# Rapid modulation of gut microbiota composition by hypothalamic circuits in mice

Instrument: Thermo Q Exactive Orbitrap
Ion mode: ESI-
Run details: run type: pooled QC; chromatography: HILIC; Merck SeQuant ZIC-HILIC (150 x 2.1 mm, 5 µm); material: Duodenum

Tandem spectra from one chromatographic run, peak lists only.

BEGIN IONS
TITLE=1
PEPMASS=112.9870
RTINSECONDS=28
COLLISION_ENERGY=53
68.996 100
112.987 4
END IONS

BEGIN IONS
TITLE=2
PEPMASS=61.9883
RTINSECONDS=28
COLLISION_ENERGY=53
61.988 100
END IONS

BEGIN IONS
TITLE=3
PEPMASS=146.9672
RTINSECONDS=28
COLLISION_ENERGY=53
61.988 100
END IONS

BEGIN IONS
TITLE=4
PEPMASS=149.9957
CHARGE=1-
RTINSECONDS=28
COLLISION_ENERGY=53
60.045 12
63.041 15
106.006 56
149.996 100
END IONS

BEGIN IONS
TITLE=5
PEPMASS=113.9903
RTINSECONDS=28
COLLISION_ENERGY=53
51.956 17
62.032 17
68.996 79
69.999 100
95.112 23
END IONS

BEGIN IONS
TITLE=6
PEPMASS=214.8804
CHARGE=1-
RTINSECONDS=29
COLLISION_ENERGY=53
61.988 100
78.037 19
91.990 31
107.867 23
122.896 94
178.904 51
END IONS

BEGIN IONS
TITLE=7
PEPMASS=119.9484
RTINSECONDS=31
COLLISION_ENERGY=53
61.988 100
END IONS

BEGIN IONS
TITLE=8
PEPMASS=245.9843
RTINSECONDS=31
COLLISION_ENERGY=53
61.988 100
END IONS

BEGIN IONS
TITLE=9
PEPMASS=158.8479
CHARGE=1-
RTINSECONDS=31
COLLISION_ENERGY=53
50.647 66
66.697 80
105.833 89
111.148 100
138.637 78
END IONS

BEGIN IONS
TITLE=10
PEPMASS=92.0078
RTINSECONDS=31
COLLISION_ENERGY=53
52.313 86
57.770 98
64.002 99
70.384 99
86.138 100
END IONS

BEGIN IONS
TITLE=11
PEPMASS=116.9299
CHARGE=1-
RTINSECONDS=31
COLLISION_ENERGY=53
73.030 5
90.011 2
91.992 3
99.927 100
116.930 58
END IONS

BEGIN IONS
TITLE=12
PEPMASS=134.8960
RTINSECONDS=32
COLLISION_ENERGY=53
65.014 20
66.010 7
91.992 10
92.026 43
99.927 64
122.010 7
134.896 100
END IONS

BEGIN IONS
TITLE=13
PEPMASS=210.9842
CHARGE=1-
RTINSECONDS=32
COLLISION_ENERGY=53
54.200 44
59.746 57
65.177 53
65.357 45
91.989 100
91.994 54
END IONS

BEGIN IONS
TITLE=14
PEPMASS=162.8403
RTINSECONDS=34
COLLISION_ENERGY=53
61.988 100
91.988 3
91.993 4
118.994 3
134.960 3
136.870 2
162.840 36
END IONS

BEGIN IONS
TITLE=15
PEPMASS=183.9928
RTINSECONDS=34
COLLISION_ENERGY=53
56.026 2
68.996 100
69.999 55
91.990 5
112.987 11
113.990 19
174.194 3
END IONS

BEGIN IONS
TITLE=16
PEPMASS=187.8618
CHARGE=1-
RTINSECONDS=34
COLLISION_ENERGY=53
61.988 100
91.991 10
141.869 52
159.880 38
187.862 6
END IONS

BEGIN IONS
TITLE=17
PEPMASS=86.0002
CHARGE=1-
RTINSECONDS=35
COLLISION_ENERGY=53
61.218 4
70.015 4
70.520 4
71.667 4
86.000 100
END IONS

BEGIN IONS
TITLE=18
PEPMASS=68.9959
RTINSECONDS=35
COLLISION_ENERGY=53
50.423 100
52.192 85
54.476 91
62.970 86
65.452 85
66.666 92
END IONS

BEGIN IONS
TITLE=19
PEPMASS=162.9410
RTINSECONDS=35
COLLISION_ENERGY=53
61.988 100
91.034 2
91.990 3
116.922 3
116.930 2
END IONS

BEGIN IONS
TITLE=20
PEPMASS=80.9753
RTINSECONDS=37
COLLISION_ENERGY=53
63.415 99
67.506 100
END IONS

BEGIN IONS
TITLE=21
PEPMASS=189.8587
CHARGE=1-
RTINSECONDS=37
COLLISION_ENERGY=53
56.378 4
61.988 100
65.103 5
80.390 5
99.393 6
143.866 43
161.877 26
175.583 5
END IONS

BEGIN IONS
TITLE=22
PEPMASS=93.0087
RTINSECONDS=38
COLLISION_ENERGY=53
64.007 17
65.015 61
65.999 35
93.010 100
END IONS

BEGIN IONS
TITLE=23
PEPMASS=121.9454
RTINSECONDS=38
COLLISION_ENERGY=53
51.873 3
56.062 3
57.502 3
59.138 2
59.454 3
61.988 100
69.500 3
84.839 3
85.276 3
91.990 3
112.567 3
END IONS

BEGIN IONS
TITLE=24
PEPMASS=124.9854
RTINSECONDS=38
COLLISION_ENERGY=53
61.988 100
85.877 4
96.961 17
101.873 3
END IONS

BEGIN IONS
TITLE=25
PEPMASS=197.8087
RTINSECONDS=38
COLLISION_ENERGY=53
61.988 100
68.996 39
96.926 11
109.017 12
160.843 25
162.840 82
197.808 23
END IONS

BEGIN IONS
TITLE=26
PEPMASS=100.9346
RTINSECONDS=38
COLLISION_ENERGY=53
56.993 32
60.933 29
92.956 32
100.935 100
END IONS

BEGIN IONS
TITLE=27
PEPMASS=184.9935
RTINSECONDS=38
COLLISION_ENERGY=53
68.996 100
91.990 22
92.929 14
94.033 14
95.965 13
114.992 38
141.987 14
END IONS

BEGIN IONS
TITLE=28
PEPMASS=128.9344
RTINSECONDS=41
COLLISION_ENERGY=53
53.806 12
58.401 12
60.525 13
60.655 13
67.210 12
84.323 11
84.944 100
90.611 12
91.992 24
124.551 16
END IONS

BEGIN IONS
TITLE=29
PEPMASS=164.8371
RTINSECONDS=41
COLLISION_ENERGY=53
61.988 48
91.988 23
91.993 36
145.045 18
155.935 19
164.837 100
END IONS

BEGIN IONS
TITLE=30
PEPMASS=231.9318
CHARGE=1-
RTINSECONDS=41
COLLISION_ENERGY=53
61.988 100
66.888 10
66.978 10
84.079 10
91.992 15
99.927 50
107.882 12
116.930 14
134.868 11
147.108 12
END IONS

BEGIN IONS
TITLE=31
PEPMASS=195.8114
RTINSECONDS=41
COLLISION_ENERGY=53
56.960 11
160.843 100
181.149 11
195.812 21
END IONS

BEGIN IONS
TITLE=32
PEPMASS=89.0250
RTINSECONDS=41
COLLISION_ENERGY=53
89.025 100
END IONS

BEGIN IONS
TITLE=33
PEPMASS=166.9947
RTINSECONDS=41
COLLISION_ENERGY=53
58.455 13
68.996 100
86.332 12
END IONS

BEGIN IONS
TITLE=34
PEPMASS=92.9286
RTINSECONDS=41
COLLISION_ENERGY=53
64.007 53
65.015 100
65.999 49
92.929 71
END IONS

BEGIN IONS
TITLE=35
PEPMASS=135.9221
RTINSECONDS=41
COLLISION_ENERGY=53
61.988 100
65.999 9
100.927 8
109.129 9
119.005 8
END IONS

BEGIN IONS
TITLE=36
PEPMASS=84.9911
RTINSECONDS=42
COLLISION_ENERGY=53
64.108 23
75.598 16
84.991 100
END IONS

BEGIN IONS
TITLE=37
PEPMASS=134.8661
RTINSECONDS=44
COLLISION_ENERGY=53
52.982 4
65.015 8
66.010 6
91.991 6
92.026 24
99.927 48
134.867 100
END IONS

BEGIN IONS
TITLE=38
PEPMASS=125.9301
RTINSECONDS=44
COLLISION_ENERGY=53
60.031 22
60.060 22
65.999 32
91.994 54
125.930 100
END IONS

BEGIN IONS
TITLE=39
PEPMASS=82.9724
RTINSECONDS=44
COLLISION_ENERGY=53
58.748 100
END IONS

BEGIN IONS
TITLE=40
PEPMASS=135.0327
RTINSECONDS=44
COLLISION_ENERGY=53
59.001 10
65.015 25
91.988 53
91.995 27
92.026 64
99.927 100
135.033 46
END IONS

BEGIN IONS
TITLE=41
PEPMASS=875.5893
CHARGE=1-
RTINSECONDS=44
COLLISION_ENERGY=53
79.958 100
80.966 22
152.013 2
875.593 12
END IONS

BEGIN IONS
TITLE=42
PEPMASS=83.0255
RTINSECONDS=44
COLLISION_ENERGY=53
56.516 6
73.007 7
83.026 100
END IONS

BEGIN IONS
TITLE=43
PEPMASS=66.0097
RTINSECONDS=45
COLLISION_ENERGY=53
60.988 1
66.010 100
END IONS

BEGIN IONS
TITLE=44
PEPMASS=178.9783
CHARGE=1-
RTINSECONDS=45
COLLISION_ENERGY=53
79.958 10
84.991 100
91.992 20
140.025 12
171.012 9
END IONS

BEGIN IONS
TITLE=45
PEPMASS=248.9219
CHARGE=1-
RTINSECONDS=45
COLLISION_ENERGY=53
50.063 15
61.988 20
91.991 31
99.927 100
END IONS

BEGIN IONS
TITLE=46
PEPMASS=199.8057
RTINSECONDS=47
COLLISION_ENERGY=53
55.902 25
61.988 38
91.990 58
162.841 66
164.837 100
182.818 41
199.807 42
END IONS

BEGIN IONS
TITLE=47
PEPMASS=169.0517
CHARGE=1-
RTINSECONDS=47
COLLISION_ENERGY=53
54.052 27
54.129 27
91.987 34
91.993 100
92.508 32
103.593 35
END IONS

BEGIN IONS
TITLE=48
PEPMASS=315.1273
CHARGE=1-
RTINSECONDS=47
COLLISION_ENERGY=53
79.958 67
80.966 6
91.993 7
95.953 100
96.961 41
113.108 2
148.055 10
205.125 9
220.148 5
315.128 14
END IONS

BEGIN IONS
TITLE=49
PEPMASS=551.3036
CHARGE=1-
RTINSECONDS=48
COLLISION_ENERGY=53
79.958 19
91.990 2
96.961 100
551.308 8
END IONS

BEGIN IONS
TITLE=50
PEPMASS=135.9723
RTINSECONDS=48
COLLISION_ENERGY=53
68.952 27
70.952 26
91.989 85
135.972 100
END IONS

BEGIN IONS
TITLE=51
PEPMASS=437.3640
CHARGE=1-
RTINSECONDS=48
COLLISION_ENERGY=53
51.058 33
54.344 27
69.475 34
71.122 31
72.233 34
85.383 33
91.989 49
98.410 43
135.216 41
138.331 37
437.365 100
END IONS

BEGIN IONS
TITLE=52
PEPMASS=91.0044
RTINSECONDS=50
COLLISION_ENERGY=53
73.225 97
74.878 100
END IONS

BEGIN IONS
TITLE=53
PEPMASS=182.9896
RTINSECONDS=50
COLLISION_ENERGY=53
68.996 100
112.987 27
END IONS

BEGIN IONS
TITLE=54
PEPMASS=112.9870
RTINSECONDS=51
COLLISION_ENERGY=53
68.996 100
112.987 4
END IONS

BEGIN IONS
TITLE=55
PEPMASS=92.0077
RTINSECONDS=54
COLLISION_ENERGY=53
56.856 96
80.220 100
END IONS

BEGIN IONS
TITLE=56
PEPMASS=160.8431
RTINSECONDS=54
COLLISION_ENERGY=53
73.990 44
91.988 84
91.993 100
113.911 47
END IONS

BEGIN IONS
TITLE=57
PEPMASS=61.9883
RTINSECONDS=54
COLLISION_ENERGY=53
61.988 100
END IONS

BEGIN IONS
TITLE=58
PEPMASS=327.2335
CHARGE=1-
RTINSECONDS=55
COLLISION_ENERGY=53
59.014 61
77.919 56
81.954 82
84.064 47
91.991 100
284.248 60
END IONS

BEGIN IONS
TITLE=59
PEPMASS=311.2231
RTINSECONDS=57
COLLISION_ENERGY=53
57.035 3
79.958 40
87.046 3
91.991 3
119.052 66
133.067 6
170.006 3
183.013 100
184.021 7
197.029 9
223.171 8
311.224 27
END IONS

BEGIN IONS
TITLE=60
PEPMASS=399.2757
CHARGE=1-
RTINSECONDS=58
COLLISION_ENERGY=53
59.014 19
79.958 100
86.867 22
91.991 62
117.852 21
186.179 22
219.936 23
308.255 23
337.170 29
END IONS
